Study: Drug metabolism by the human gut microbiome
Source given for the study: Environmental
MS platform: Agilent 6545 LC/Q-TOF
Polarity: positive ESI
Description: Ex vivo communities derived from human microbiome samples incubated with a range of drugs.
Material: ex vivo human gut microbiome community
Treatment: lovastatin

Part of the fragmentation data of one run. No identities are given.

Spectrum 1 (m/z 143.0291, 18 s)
100.873	100
124.949	88

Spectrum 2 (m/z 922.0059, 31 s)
453.948	1
525.937	1
627.097	1
677.941	1
677.974	1
919.915	1
922.006	100

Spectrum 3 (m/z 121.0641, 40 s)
102.033	6
103.042	100
103.063	3
104.046	18
105.993	4
109.040	6

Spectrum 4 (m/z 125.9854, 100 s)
100.074	88
100.100	10
111.070	82
111.083	100
112.071	23
112.079	11
112.977	64
112.990	19
123.958	28
123.970	4

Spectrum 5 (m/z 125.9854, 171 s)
106.957	41
107.089	100

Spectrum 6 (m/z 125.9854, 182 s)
102.955	15
102.962	4
103.045	62
103.054	100
110.102	21
122.963	14

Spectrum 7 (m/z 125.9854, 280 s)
104.488	100
111.603	58
112.094	58

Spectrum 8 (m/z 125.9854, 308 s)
105.073	38
110.060	100
110.075	13
111.730	21
116.193	17

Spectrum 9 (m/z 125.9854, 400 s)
101.959	100
101.970	21

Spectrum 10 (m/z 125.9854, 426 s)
100.730	6
105.957	100
105.972	23

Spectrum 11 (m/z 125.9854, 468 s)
101.245	100
101.254	32

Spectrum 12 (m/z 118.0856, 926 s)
100.106	6
100.112	6
100.124	2
100.932	4
102.049	2
102.058	1
102.091	1
102.949	5
102.962	1
102.970	1
103.011	1
103.059	2
103.995	1
118.086	100

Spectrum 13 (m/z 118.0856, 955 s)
100.107	2
101.114	1
102.090	2
103.011	1
104.006	1
104.023	4
118.085	100
